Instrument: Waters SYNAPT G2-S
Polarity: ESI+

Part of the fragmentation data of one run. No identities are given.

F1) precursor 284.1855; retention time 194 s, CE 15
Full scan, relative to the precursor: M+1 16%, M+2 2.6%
123.0557	49
144.1027	100
192.2059	49
197.0347	62
198.0210	52
200.9888	79
209.8708	62
232.2507	52
241.0867	45
278.2751	46

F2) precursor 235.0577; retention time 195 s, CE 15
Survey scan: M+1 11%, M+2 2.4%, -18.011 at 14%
120.0821	31
131.0470	41
132.9010	37
132.9062	40
134.0960	23
134.8927	27
149.9084	100
150.9158	45
165.0722	24
195.9140	28

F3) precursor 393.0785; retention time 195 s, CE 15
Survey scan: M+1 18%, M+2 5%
125.0958	92
159.9779	50
167.0857	50
173.0787	52
201.0910	58
219.0638	100
221.0818	60
240.0934	54
249.2162	57
327.1197	49

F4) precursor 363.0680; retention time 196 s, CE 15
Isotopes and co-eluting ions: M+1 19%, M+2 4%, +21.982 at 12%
105.0722	100
131.0212	41
140.0515	36
141.1004	74
146.0625	42
178.0151	38
183.9980	38
189.0726	50
205.0881	42
301.0072	35

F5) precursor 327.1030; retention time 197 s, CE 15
123.0824	14
137.0582	15
139.1136	21
140.1161	12
198.0231	14
209.8735	100
227.8829	12
228.0857	13
229.8776	20
275.7172	23

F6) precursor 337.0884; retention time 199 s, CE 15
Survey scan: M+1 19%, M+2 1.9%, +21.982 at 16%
103.0557	100
114.0666	43
120.0815	90
120.0865	54
125.0235	42
143.0326	48
184.1139	62
189.0415	43
212.9445	55
232.9870	42

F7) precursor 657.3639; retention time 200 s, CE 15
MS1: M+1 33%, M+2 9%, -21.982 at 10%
173.9764	70
180.1011	65
189.0280	67
301.0745	67
354.3110	67
379.0854	67
396.0140	73
456.3704	100
481.2213	65
657.3626	75

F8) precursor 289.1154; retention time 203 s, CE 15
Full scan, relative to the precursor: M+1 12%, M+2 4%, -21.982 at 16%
176.8102	38
195.7898	30
201.0947	33
201.1009	44
203.0939	34
229.8717	38
231.0828	32
248.1071	38
273.0210	30
289.1165	100

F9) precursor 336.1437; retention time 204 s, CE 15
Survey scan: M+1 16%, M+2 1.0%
102.9802	44
128.0636	75
135.0798	51
165.0887	37
175.0412	100
194.0543	40
209.0256	43
235.0658	48
238.8609	39
277.0761	42

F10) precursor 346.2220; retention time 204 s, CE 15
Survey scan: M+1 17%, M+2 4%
126.0249	71
144.1016	75
171.1024	69
195.0792	82
207.1012	67
226.9032	75
245.1334	78
257.0960	91
303.0829	67
328.0596	100

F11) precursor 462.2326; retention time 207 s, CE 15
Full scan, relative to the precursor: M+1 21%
129.0695	4
227.1276	9
286.1936	6
286.2004	8
289.0997	4
302.1192	8
320.1321	7
323.0357	4
444.2212	6
462.2330	100

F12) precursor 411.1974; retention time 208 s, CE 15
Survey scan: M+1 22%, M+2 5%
149.0720	40
171.0788	81
176.0110	37
235.1646	91
235.1694	74
264.3119	38
311.7957	50
317.0797	39
328.8001	40
332.2411	100

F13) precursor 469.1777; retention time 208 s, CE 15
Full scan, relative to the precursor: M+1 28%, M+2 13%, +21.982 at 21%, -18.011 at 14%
105.0686	11
229.0763	11
240.9308	14
253.0450	14
293.1490	24
295.1865	100
296.1837	16
328.0327	12
451.1736	15
469.1773	71

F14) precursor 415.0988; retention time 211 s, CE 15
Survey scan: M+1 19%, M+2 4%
132.0804	58
145.0730	66
166.0845	69
177.0208	80
180.1033	100
207.1484	66
210.0334	69
243.0960	58
244.0233	77
275.0086	55

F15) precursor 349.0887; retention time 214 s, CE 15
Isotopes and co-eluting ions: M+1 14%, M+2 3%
153.9805	66
173.0557	74
174.0009	66
199.0173	86
202.0207	67
226.1459	65
255.0224	82
299.8970	68
321.0289	67
349.0926	100

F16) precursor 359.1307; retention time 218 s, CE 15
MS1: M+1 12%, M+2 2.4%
139.9982	100
140.8922	56
145.1284	74
153.0065	60
172.0657	82
177.2281	71
183.0953	88
193.1018	74
209.0434	57
359.1280	61

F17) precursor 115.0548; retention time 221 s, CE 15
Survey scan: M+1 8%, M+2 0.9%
115.0540	100

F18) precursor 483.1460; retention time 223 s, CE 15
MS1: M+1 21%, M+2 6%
263.1246	3
289.1043	4
307.1152	100
308.1187	22
369.6677	2

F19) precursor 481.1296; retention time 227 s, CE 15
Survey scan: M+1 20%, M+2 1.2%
191.9864	14
217.0305	8
305.0367	6
305.0452	9
305.0988	100
306.1058	8
307.1111	15
355.1490	10
418.9343	7
437.1824	6

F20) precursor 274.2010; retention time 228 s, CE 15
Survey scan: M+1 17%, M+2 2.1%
106.0731	30
120.0438	33
128.0636	30
133.0680	37
150.9152	100
165.0775	33
171.0817	63
214.1561	36
232.1721	49
248.0239	43

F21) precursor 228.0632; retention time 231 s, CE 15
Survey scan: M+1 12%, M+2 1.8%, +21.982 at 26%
107.0495	47
111.9219	43
136.9952	48
142.0391	52
142.0854	71
146.0762	78
159.9983	80
161.1245	41
167.9171	55
187.0057	100

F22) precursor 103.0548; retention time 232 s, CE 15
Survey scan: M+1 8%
103.1699	100

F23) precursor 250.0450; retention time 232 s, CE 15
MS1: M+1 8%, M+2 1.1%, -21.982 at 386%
130.0378	11
132.9046	100
138.9813	12
149.9078	72
150.9142	32
151.9227	16
167.9174	60
190.9329	11
190.9386	11
192.9105	11

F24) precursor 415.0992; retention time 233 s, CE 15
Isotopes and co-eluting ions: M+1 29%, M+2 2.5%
180.1009	24
197.9972	46
198.0038	33
209.0276	23
215.0004	32
215.0067	25
227.0359	58
249.8356	22
334.9893	100
383.1068	25

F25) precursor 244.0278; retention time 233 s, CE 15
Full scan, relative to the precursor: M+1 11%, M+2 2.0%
115.0560	85
119.0175	39
130.0688	80
135.9833	40
142.0784	100
147.0780	37
147.9115	40
172.0892	53
201.0918	48
203.0858	38

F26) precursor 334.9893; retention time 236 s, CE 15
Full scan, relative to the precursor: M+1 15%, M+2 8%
143.0483	75
149.0582	54
159.1159	61
163.0072	64
175.0894	57
189.0246	61
196.0756	100
231.0890	56
245.0556	69
313.9174	61

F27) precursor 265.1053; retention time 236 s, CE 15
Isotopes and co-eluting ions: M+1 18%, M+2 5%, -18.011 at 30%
121.0277	100
131.0729	68
133.9131	74
136.0647	80
139.1136	92
145.1026	56
149.9090	56
173.0970	70
211.1455	58
240.9813	76

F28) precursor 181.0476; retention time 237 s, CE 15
113.9650	43
121.0638	45
140.0500	40
148.0391	42
152.0601	62
155.0901	48
156.0804	85
165.0681	100
166.1104	40
168.0442	50

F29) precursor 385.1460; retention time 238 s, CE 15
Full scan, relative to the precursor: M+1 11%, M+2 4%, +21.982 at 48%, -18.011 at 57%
151.9895	62
179.0421	67
195.9366	77
196.0786	85
206.8304	83
286.3074	83
303.9302	72
308.8570	72
309.8503	60
348.8057	100

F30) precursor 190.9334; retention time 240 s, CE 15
107.0525	37
111.0754	57
124.0420	100
127.0222	41
133.0957	43
135.0431	65
153.0182	52
165.0698	48
168.9270	89
176.0622	61
